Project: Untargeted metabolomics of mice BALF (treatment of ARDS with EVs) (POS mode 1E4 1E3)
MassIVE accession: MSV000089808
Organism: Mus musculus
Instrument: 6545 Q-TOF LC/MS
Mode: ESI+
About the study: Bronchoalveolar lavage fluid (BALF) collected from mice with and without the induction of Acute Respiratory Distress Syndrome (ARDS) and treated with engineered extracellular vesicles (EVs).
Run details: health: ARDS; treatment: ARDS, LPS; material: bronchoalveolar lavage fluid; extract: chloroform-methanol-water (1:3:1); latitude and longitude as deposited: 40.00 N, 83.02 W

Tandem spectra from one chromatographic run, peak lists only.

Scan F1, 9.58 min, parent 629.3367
major, > 50 %:
629.3340
moderate, 10–50 %:
79.0520, 83.0491, 107.0492, 111.0795, 131.0850, 257.1348, 393.2290, 507.2734
minor, ≤ 10 %:
81.0316, 81.0700, 95.0877, 101.0580, 119.0861, 123.0808, 132.0879, 158.1098, 175.1134, 183.1126, 195.1098, 199.0930, 200.1042, 201.1273, 203.1151, 239.1300, 247.1292, 271.1446, 287.1466, 289.1901, 313.1994, 331.1768, 335.2252, 419.2362, 479.2474, 496.4901, 611.3224

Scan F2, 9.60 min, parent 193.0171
major, > 50 %:
117.0024, 160.9900
moderate, 10–50 %:
84.9609, 105.0320, 114.9590, 116.9623, 161.0207
minor, ≤ 10 %:
103.9962, 128.9649, 131.0060, 137.0565, 172.9355, 173.9952, 175.1491

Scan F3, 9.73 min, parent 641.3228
major, > 50 %:
641.3226
minor, ≤ 10 %:
123.0785, 221.1144, 542.5733, 592.6368, 593.8190, 598.4977, 603.3783, 609.3214, 609.9694, 620.9386, 621.9720, 628.8060, 630.3084, 631.3740, 631.9135, 631.9916, 632.3580, 633.1577, 633.7166, 634.1168, 635.6239, 636.6762, 636.8050, 637.2043, 637.4565, 638.0019, 638.1814, 638.9159, 639.2469, 639.3168, 639.5086, 639.6797

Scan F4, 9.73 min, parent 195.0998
major, > 50 %:
84.9603
moderate, 10–50 %:
107.0518, 151.0428, 170.9286
minor, ≤ 10 %:
97.1034, 116.9319, 118.9450, 149.0919, 150.9554, 176.9489

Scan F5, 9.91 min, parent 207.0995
major, > 50 %:
80.9905, 174.9799, 189.0478
moderate, 10–50 %:
84.9558, 107.0100, 144.9417, 151.0336, 151.9521, 160.9529, 189.1280, 207.0991
minor, ≤ 10 %:
107.0444, 154.0296, 167.1755, 175.0529

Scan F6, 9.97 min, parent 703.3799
major, > 50 %:
703.3763
moderate, 10–50 %:
701.7640
minor, ≤ 10 %:
95.0843, 565.3185, 604.3437, 620.4144, 657.3021, 675.4236, 682.2794, 683.1837, 685.3710, 690.2863, 692.4291, 697.3704, 698.9476, 699.7158, 700.0986, 700.1918, 700.5595, 700.9291, 701.1482, 701.2496, 701.3206, 701.6293, 701.6737, 701.8483

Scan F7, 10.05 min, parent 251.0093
major, > 50 %:
205.0036
moderate, 10–50 %:
84.9593, 100.0971, 134.0599, 144.0692, 156.8971, 158.9789, 188.9744, 191.0735, 218.9996
minor, ≤ 10 %:
56.9647, 118.9961, 120.9516, 123.0829, 141.1138, 177.0085, 199.1809, 207.0688, 223.0210, 227.1761, 243.0834

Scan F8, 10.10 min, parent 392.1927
major, > 50 %:
392.1917
moderate, 10–50 %:
369.1655
minor, ≤ 10 %:
113.0612, 239.0583, 324.3651, 360.9143, 362.2289, 367.9273, 368.6696, 369.7753, 383.4014

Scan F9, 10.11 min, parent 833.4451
major, > 50 %:
833.4335
moderate, 10–50 %:
831.3792
minor, ≤ 10 %:
323.1872, 471.3051, 688.0002, 727.3572, 731.7744, 742.4893, 756.4395, 757.3956, 793.8204, 794.9001, 795.9997, 797.1348, 804.7608, 811.3112, 823.5443, 825.6774, 826.6220, 828.2454, 829.6021, 829.6986, 830.8433, 831.0749, 831.4904

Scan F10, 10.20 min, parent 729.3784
major, > 50 %:
729.3745
moderate, 10–50 %:
724.6174, 727.8096, 727.8668
minor, ≤ 10 %:
624.8677, 688.0205, 710.4064, 720.1183, 720.2784, 721.9252, 722.5629, 723.2823, 724.7264, 724.8450, 725.1231, 725.5913, 725.8074, 726.4514, 726.5831, 726.9673, 727.5509, 727.7265

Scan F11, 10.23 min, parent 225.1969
major, > 50 %:
84.9597, 160.9393
moderate, 10–50 %:
68.9807, 83.9510, 133.1022, 149.0980, 151.0422, 153.8253, 164.9296, 189.9413, 192.1216, 192.9078, 193.0803, 196.9623
minor, ≤ 10 %:
154.1876

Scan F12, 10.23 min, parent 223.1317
major, > 50 %:
191.1068
moderate, 10–50 %:
67.0522, 84.9610, 93.0684, 111.0259, 191.0112, 223.1283

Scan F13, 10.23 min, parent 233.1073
major, > 50 %:
83.0839, 84.9599, 112.0729, 161.0596, 168.8537, 233.1033
moderate, 10–50 %:
69.0673, 93.0114, 117.0750, 127.0027, 142.9810, 165.0750
minor, ≤ 10 %:
55.9317, 112.0938

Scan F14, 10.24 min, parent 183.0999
major, > 50 %:
70.0636, 118.9627, 125.0575, 134.9998, 136.9317, 147.0544, 150.9466, 150.9664, 150.9948, 165.0531, 165.0903
moderate, 10–50 %:
85.0938, 95.0838, 106.9797, 114.0903, 133.0333, 133.0453, 138.9665, 147.0393, 150.9170, 166.2069
minor, ≤ 10 %:
147.0784, 164.9253

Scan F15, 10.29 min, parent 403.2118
major, > 50 %:
403.2108
minor, ≤ 10 %:
219.0925, 268.1651, 366.8467, 367.2199, 370.7869, 380.8719, 386.7074, 395.2282, 395.7264

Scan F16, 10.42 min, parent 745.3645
major, > 50 %:
745.3644
moderate, 10–50 %:
741.1087, 742.5164, 743.4892, 743.5447, 743.6004
minor, ≤ 10 %:
233.1152, 640.7112, 689.3002, 693.7139, 698.4500, 705.6945, 708.2018, 713.5444, 728.3561, 731.3907, 732.6716, 737.1274, 738.1830, 739.4277, 740.4492, 741.2294, 742.5670, 743.0903, 743.8401

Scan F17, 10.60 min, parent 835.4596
major, > 50 %:
835.4532
minor, ≤ 10 %:
277.1578, 412.2468, 655.4479, 687.0240, 806.1637, 813.0054, 813.5909, 815.3906, 825.3105, 830.0284, 830.4482, 830.9646, 831.3193, 831.3901, 831.4330, 832.4098, 832.7693, 833.0236, 833.2313, 833.5529, 833.6641, 833.7286

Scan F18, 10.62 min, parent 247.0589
major, > 50 %:
182.9047, 212.8614
moderate, 10–50 %:
84.9592, 154.8874, 159.0368, 167.0675, 211.0735
minor, ≤ 10 %:
212.9239

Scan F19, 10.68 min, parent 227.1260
major, > 50 %:
195.0933
moderate, 10–50 %:
58.9613, 69.0685, 75.0455, 156.0095, 165.0753, 194.9339, 227.1252
minor, ≤ 10 %:
135.0210, 148.9553, 153.0255, 194.8625, 194.9499, 195.9507

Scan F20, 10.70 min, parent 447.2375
major, > 50 %:
447.2376
minor, ≤ 10 %:
89.0580, 257.1012, 285.1453, 307.3318, 372.1936, 385.7120, 425.0559, 425.2226, 439.2538, 439.7549, 439.8740

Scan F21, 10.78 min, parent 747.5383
major, > 50 %:
747.5381
moderate, 10–50 %:
744.3025, 745.8877
minor, ≤ 10 %:
588.1459, 617.3024, 619.1516, 625.0539, 638.5848, 650.6705, 670.7626, 695.8825, 696.6430, 704.1335, 722.4180, 724.3336, 728.9962, 732.7432, 736.4187, 741.8206, 741.9913, 743.3785, 744.8181, 745.1263, 745.1790, 745.2341, 745.4025, 745.5585, 745.6822, 746.0280

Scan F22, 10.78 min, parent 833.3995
major, > 50 %:
823.6270, 831.7272
moderate, 10–50 %:
562.3590, 583.9877, 637.5596, 661.1686, 721.3644, 752.9373, 785.9578, 798.8392, 812.6462, 820.9242, 826.4014, 828.3955, 828.5500, 830.1171, 830.4012, 830.8334, 831.0261, 831.1109, 831.1934, 831.2642, 831.5961

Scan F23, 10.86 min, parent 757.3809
major, > 50 %:
757.3840
minor, ≤ 10 %:
531.1768, 683.7165, 725.9819, 730.8016, 742.7579, 743.8688, 744.0468, 745.3375, 745.5123, 745.6330, 746.0824, 748.0942, 750.5704, 752.6242, 752.8934, 754.0929, 754.2465, 755.2810, 755.4272, 755.6281, 755.7631

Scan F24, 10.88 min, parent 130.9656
major, > 50 %:
84.9601
moderate, 10–50 %:
86.9736, 130.9661
minor, ≤ 10 %:
87.0452, 98.9788, 102.9672

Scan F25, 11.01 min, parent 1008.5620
major, > 50 %:
1008.5620
moderate, 10–50 %:
1006.0579
minor, ≤ 10 %:
265.7770, 762.6425, 824.7019, 860.7897, 878.6980, 934.6559, 966.2947, 998.9968, 1001.7460, 1002.4130, 1004.2553, 1004.5115, 1005.3984, 1005.5232, 1005.7261, 1006.3022, 1006.4959, 1006.7111

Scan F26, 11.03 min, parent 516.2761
major, > 50 %:
516.2809
minor, ≤ 10 %:
83.0525, 101.0575, 102.0694, 111.0771, 117.0737, 131.0890, 135.0779, 166.0911, 173.1353, 175.1498, 187.1227, 197.1322, 227.1419, 235.1737, 243.1248, 254.8087, 255.1353, 287.1774, 297.1356, 299.0612, 300.0928, 317.1721, 320.1905, 362.6915, 363.2087, 417.2090, 471.9901, 472.2656, 481.7137, 494.2661, 494.7738, 500.2599, 507.2163, 507.3290

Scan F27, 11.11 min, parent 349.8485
major, > 50 %:
349.8471
moderate, 10–50 %:
55.0544, 100.1093, 161.0639, 205.0943, 218.0980, 231.0488, 262.1340, 277.0972, 335.1758
minor, ≤ 10 %:
133.0854, 175.0529, 190.0465, 196.0861, 209.1633, 233.0656, 234.0188, 259.0815, 290.2260, 306.7464, 333.2325, 335.2230, 342.2445, 344.2921

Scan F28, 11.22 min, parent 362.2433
major, > 50 %:
352.2406, 352.7438, 362.2428
moderate, 10–50 %:
100.1110, 145.0966, 187.1453, 226.1892, 240.1482, 334.2230, 334.7368, 343.2298, 343.7368, 353.2367
minor, ≤ 10 %:
67.0522, 89.0566, 121.0989, 138.0331, 146.1768, 153.9950, 215.1783, 230.1367, 239.1480, 267.7200, 289.1801, 336.2050, 343.3077, 344.3077, 353.7475

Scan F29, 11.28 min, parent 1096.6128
major, > 50 %:
1096.6115
minor, ≤ 10 %:
363.2150, 450.2659, 475.9024, 612.9051, 838.0052, 870.6663, 878.5569, 909.0139, 967.5167, 1070.4491, 1087.6603, 1093.6895, 1094.1777, 1094.3285, 1095.0697

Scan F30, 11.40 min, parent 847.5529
major, > 50 %:
847.5505
minor, ≤ 10 %:
64.0108, 125.0607, 401.7317, 679.9362, 702.2493, 710.2455, 748.1449, 787.8177, 813.4183, 817.1553, 830.5793, 833.5145, 834.5479, 837.1038, 837.8602, 841.2028, 841.4427, 841.7258, 841.7900, 843.0936, 844.5830, 844.6777, 844.7449, 844.9518, 845.7907

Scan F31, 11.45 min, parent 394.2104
major, > 50 %:
394.2089
minor, ≤ 10 %:
67.0150, 73.0274, 89.0606, 100.9925, 102.0720, 133.0872, 144.0754, 145.0157, 161.0657, 166.0851, 174.0718, 189.0449, 205.0902, 217.0932, 233.0704, 240.1090, 259.0817, 262.1260, 277.0990, 278.0617, 306.1535, 321.1232, 322.1229, 328.6723, 347.1314, 350.8443, 365.1515, 366.1498, 379.1961, 392.1786

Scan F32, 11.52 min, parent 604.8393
major, > 50 %:
604.8399
minor, ≤ 10 %:
582.3150

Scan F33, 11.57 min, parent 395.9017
major, > 50 %:
395.9010
minor, ≤ 10 %:
74.0687, 89.0593, 124.0821, 133.0821, 144.0735, 146.0932, 177.1122, 210.1171, 221.1439, 232.1278, 254.1417, 258.1459, 301.8476, 338.0495, 390.0056

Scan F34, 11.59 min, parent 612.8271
major, > 50 %:
612.8276
minor, ≤ 10 %:
96.0870, 133.0841, 567.6685, 573.7670, 582.3544, 582.8528, 590.3130, 603.8004, 609.2396, 610.5873, 611.2376, 611.2681

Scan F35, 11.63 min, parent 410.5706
major, > 50 %:
177.1124, 199.1251, 221.1378
moderate, 10–50 %:
67.0150, 133.0864, 134.0885, 166.0945, 210.1128, 232.1287, 233.1292, 243.1537, 254.1438, 298.1620, 346.2009, 375.2217, 404.2575, 404.8798

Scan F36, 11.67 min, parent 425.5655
major, > 50 %:
89.0581, 133.0542, 155.0705, 175.0556
moderate, 10–50 %:
111.0398, 113.0159, 132.0544, 133.0858, 139.0772, 151.0334, 166.0743, 166.0928, 177.0632, 177.0843, 195.0640, 199.0949, 211.1056, 221.1034, 235.0716, 263.1094, 329.9389
minor, ≤ 10 %:
173.0632, 210.1070, 238.0755, 287.1413

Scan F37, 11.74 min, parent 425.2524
major, > 50 %:
425.2525
minor, ≤ 10 %:
89.0593, 133.0853, 177.1140, 212.1371, 228.8011, 254.1387, 345.8588

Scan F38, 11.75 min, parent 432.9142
major, > 50 %:
432.9131
minor, ≤ 10 %:
73.0646, 80.0524, 89.0607, 166.0908, 199.0906, 254.1428, 263.1096, 265.1347, 265.1660, 276.1495, 294.1703, 338.8485, 363.1310, 397.2595, 404.3936, 422.9259, 426.9044

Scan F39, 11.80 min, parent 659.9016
major, > 50 %:
89.0599, 133.0873
moderate, 10–50 %:
177.1111, 210.1154, 254.1414, 656.1390

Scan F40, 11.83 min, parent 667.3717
major, > 50 %:
667.3695
minor, ≤ 10 %:
232.1294, 637.8797, 638.1086, 638.6071, 658.6387, 661.2156, 662.8942, 664.2845
